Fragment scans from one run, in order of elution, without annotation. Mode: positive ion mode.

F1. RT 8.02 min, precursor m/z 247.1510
mz=65.9980 int=28; mz=83.0258 int=44; mz=107.0303 int=113; mz=108.0367 int=22; mz=124.0597 int=1000; mz=125.0616 int=41; mz=148.0631 int=264; mz=149.0651 int=46; mz=165.0912 int=78

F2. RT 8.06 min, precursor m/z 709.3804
mz=207.9354 int=61; mz=537.4872 int=67; mz=593.5585 int=55; mz=693.3432 int=72; mz=694.3580 int=60; mz=707.1741 int=153; mz=707.3563 int=65; mz=707.4543 int=105; mz=709.3826 int=1000

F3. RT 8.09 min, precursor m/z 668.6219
mz=226.9335 int=90; mz=283.2493 int=1000; mz=284.2547 int=192; mz=309.2642 int=62; mz=311.2838 int=858; mz=312.2852 int=212; mz=313.2899 int=47; mz=665.4083 int=49; mz=666.6359 int=55; mz=668.6147 int=285

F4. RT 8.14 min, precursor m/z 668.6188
mz=90.9441 int=50; mz=158.9404 int=95; mz=226.9360 int=174; mz=283.2497 int=984; mz=284.2564 int=100; mz=311.2832 int=1000; mz=312.2857 int=248; mz=437.1906 int=95; mz=665.5435 int=53; mz=668.6197 int=326

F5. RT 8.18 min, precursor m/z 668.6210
mz=115.0592 int=43; mz=158.9392 int=127; mz=175.0113 int=39; mz=226.9311 int=83; mz=283.2491 int=818; mz=284.2516 int=216; mz=311.2824 int=1000; mz=312.2840 int=204; mz=313.2883 int=50; mz=668.6194 int=389

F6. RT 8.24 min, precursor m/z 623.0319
mz=331.9416 int=135; mz=393.9635 int=268; mz=413.9714 int=195; mz=415.9656 int=155; mz=455.9828 int=231; mz=475.9911 int=223; mz=477.9841 int=421; mz=540.0029 int=1000; mz=558.0150 int=347; mz=623.0319 int=858

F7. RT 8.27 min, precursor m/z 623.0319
mz=331.9431 int=119; mz=393.9634 int=199; mz=413.9705 int=138; mz=415.9627 int=124; mz=455.9839 int=134; mz=475.9888 int=185; mz=477.9829 int=315; mz=540.0040 int=1000; mz=558.0181 int=210; mz=623.0314 int=900

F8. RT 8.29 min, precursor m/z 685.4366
mz=685.4372 int=1000

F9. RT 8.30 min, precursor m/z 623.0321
mz=393.9648 int=184; mz=413.9715 int=112; mz=415.9679 int=157; mz=455.9835 int=181; mz=475.9892 int=208; mz=477.9860 int=348; mz=540.0038 int=1000; mz=541.0071 int=126; mz=558.0138 int=338; mz=623.0324 int=876

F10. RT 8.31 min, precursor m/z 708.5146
mz=439.1958 int=164; mz=495.2607 int=900; mz=496.2644 int=286; mz=551.3261 int=1000; mz=552.3323 int=424; mz=607.3906 int=745; mz=608.4005 int=277; mz=663.4545 int=558; mz=664.4568 int=259; mz=665.4591 int=173

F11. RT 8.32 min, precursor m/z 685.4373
mz=685.4371 int=1000

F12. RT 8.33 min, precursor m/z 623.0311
mz=331.9429 int=115; mz=393.9644 int=208; mz=413.9687 int=115; mz=415.9654 int=122; mz=455.9807 int=161; mz=475.9900 int=214; mz=477.9846 int=397; mz=540.0038 int=1000; mz=558.0155 int=296; mz=623.0320 int=921

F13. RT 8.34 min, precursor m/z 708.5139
mz=439.2018 int=138; mz=495.2650 int=706; mz=496.2621 int=323; mz=551.3302 int=874; mz=552.3301 int=444; mz=607.3889 int=1000; mz=608.3958 int=387; mz=609.3944 int=134; mz=663.4540 int=636; mz=664.4554 int=287

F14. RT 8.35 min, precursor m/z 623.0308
mz=331.9436 int=121; mz=393.9642 int=228; mz=415.9676 int=171; mz=455.9856 int=218; mz=475.9904 int=228; mz=477.9859 int=337; mz=540.0048 int=1000; mz=541.0069 int=104; mz=558.0145 int=309; mz=623.0311 int=995

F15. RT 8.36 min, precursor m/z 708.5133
mz=439.1979 int=154; mz=495.2609 int=813; mz=496.2672 int=248; mz=551.3267 int=1000; mz=552.3290 int=281; mz=553.3287 int=92; mz=607.3871 int=560; mz=608.3934 int=365; mz=663.4578 int=418; mz=664.4608 int=311

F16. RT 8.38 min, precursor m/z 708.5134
mz=439.1984 int=151; mz=495.2617 int=938; mz=496.2664 int=358; mz=551.3260 int=1000; mz=552.3323 int=484; mz=553.3318 int=124; mz=607.3906 int=818; mz=608.3950 int=489; mz=663.4567 int=578; mz=664.4592 int=320

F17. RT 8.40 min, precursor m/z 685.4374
mz=685.4374 int=1000

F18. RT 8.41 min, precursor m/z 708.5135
mz=439.1985 int=286; mz=495.2626 int=945; mz=496.2632 int=306; mz=551.3254 int=942; mz=552.3306 int=430; mz=607.3923 int=1000; mz=608.3946 int=513; mz=609.3993 int=131; mz=663.4556 int=598; mz=664.4572 int=375

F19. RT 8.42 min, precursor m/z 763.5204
mz=101.0403 int=1000; mz=102.0439 int=44; mz=102.0988 int=111; mz=158.9405 int=41; mz=226.9348 int=44; mz=495.2497 int=41; mz=551.3201 int=58; mz=607.3962 int=101

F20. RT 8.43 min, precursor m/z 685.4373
mz=685.4377 int=1000

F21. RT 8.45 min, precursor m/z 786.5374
mz=105.0393 int=282; mz=122.0686 int=412; mz=124.0604 int=1000; mz=495.2623 int=341; mz=551.3325 int=269; mz=552.3269 int=239; mz=607.3937 int=422; mz=608.3953 int=125; mz=663.4514 int=254; mz=664.4617 int=149

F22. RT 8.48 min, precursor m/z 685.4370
mz=685.4370 int=1000

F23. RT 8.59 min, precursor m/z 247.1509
mz=83.0270 int=41; mz=107.0313 int=53; mz=124.0597 int=1000; mz=125.0641 int=61; mz=148.0626 int=218; mz=165.0903 int=106

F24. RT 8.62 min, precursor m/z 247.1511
mz=83.0278 int=26; mz=107.0310 int=58; mz=124.0598 int=1000; mz=125.0627 int=51; mz=148.0624 int=241; mz=149.0654 int=26; mz=165.0898 int=105

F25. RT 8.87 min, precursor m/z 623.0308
mz=393.9650 int=248; mz=413.9732 int=139; mz=415.9670 int=103; mz=455.9800 int=209; mz=475.9879 int=163; mz=477.9840 int=294; mz=540.0058 int=1000; mz=541.0073 int=96; mz=558.0139 int=329; mz=623.0315 int=900

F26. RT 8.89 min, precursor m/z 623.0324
mz=393.9639 int=172; mz=413.9688 int=159; mz=415.9669 int=104; mz=455.9812 int=131; mz=457.9762 int=107; mz=475.9904 int=240; mz=477.9858 int=331; mz=540.0026 int=979; mz=558.0155 int=314; mz=623.0327 int=1000

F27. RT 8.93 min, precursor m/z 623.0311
mz=331.9439 int=113; mz=393.9641 int=157; mz=413.9672 int=134; mz=415.9688 int=124; mz=455.9806 int=170; mz=475.9862 int=215; mz=477.9862 int=353; mz=540.0043 int=1000; mz=558.0168 int=403; mz=623.0322 int=933

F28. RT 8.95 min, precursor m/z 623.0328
mz=351.9509 int=140; mz=393.9632 int=210; mz=413.9658 int=114; mz=455.9850 int=138; mz=475.9881 int=204; mz=477.9865 int=366; mz=540.0041 int=1000; mz=541.0053 int=115; mz=558.0152 int=313; mz=623.0323 int=796

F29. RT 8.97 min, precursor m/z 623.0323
mz=331.9431 int=136; mz=393.9618 int=222; mz=413.9709 int=172; mz=415.9672 int=176; mz=455.9849 int=242; mz=475.9867 int=239; mz=477.9879 int=361; mz=540.0029 int=1000; mz=558.0163 int=297; mz=623.0299 int=821

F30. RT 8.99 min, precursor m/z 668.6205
mz=115.0591 int=172; mz=158.9415 int=77; mz=226.9335 int=157; mz=283.2502 int=1000; mz=284.2538 int=212; mz=311.2831 int=921; mz=312.2843 int=183; mz=351.2920 int=63; mz=369.3063 int=94; mz=668.6260 int=185

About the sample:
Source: Roseomonas sp.
Acquired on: impact HD
Sample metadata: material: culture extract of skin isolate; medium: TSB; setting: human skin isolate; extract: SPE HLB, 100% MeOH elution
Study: Human Skin Microbiome Isolates
Tags: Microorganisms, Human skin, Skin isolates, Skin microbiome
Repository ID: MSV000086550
